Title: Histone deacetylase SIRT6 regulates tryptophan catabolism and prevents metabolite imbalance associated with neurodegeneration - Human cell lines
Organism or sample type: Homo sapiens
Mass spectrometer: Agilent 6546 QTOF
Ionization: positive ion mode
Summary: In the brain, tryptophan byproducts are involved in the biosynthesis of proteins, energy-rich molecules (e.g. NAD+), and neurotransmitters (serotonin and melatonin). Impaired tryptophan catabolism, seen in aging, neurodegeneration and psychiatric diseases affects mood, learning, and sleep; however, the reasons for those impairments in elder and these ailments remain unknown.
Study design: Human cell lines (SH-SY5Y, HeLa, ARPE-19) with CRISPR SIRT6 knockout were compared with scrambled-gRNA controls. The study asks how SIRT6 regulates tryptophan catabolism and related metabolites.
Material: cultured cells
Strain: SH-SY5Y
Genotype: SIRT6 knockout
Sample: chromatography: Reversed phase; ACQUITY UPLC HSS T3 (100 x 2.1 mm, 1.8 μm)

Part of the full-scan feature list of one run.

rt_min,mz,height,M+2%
3.33,216.626,2.3e4,-
3.33,158.003,2.3e4,-
3.33,196.865,2.3e4,-
3.33,198.862,2.3e4,-
3.33,148.935,1.7e4,-
3.35,338.132,4.5e4,-
3.35,448.702,1.8e4,-
3.37,367.197,9.8e4,9
3.37,219.134,6.7e4,-
3.37,421.174,4.6e4,-
3.37,481.229,4.2e4,-
3.37,316.150,3.6e4,-
3.37,153.138,2.9e4,-
3.39,260.160,1.4e5,-
3.39,243.170,1.1e5,-
3.39,295.128,9.7e4,-
3.39,449.223,7.7e4,-
3.39,471.205,6.6e4,-
3.39,146.165,5.8e4,-
3.39,433.087,2.9e4,-
3.39,317.111,2.2e4,-
3.41,166.244,1.2e5,-
3.41,739.026,6.9e4,-
3.41,455.069,6.9e4,32
3.41,282.142,5.5e4,-
3.41,148.078,4.9e4,-
3.41,297.180,3.8e4,-
3.41,166.352,3.5e4,-
3.41,246.144,3.3e4,-
3.41,258.110,3.0e4,-
3.41,166.839,2.8e4,-
3.41,166.850,2.8e4,-
3.41,166.832,2.6e4,-
3.41,490.641,2.5e4,-
3.41,166.438,2.1e4,-
3.41,144.102,2.1e4,-
3.41,166.804,2.0e4,-
3.41,147.113,1.9e4,-
3.41,167.323,1.8e4,-
3.41,584.673,1.8e4,-
3.41,649.070,1.8e4,-
3.41,540.194,1.8e4,-
3.41,166.762,1.7e4,-
3.43,166.254,9.7e4,-
3.43,166.279,9.5e4,-
3.43,289.090,8.2e4,-
3.43,771.231,8.0e4,12
3.43,829.190,6.5e4,40
3.43,77.038,6.3e4,-
3.43,518.212,5.4e4,23
3.43,375.128,5.1e4,20
3.43,195.122,4.7e4,-
3.43,613.151,4.6e4,-
3.43,700.088,4.6e4,67
3.43,717.044,4.2e4,-
3.43,534.190,4.1e4,-
3.43,166.887,3.1e4,-
3.43,189.081,3.1e4,-
3.43,761.008,3.1e4,-
3.43,166.873,3.0e4,-
3.43,887.148,3.0e4,83
3.43,166.862,2.9e4,-
3.43,121.077,2.8e4,-
3.43,935.034,2.8e4,-
3.43,166.844,2.7e4,-
3.43,454.168,2.6e4,-
3.43,572.144,2.6e4,-
3.43,93.070,2.5e4,-
3.43,166.816,2.4e4,-
3.43,166.812,2.4e4,-
3.43,550.162,2.3e4,43
3.43,166.822,2.3e4,-
3.43,166.794,2.2e4,-
3.43,513.027,2.2e4,-
3.43,166.807,2.2e4,-
3.43,166.777,2.1e4,-
3.43,167.339,2.0e4,-
3.43,121.065,2.0e4,-
3.43,168.074,1.9e4,-
3.43,166.453,1.8e4,-
3.43,685.281,1.8e4,-
3.43,755.129,1.7e4,-
3.45,166.266,1.4e5,-
3.45,150.059,6.3e4,-
3.45,203.139,4.6e4,-
3.45,387.121,2.9e4,-
3.45,746.119,2.8e4,-
3.45,105.070,2.5e4,-
3.45,166.828,2.4e4,-
3.45,244.024,2.3e4,-
3.45,166.783,2.0e4,-
3.45,166.540,1.7e4,-
3.45,79.054,1.7e4,-
3.47,891.071,4.1e4,-
3.47,166.900,3.4e4,-
3.47,913.053,3.2e4,-
3.47,166.868,2.9e4,-
3.47,166.489,1.8e4,-
3.49,166.300,6.6e4,-
3.49,166.290,5.9e4,-
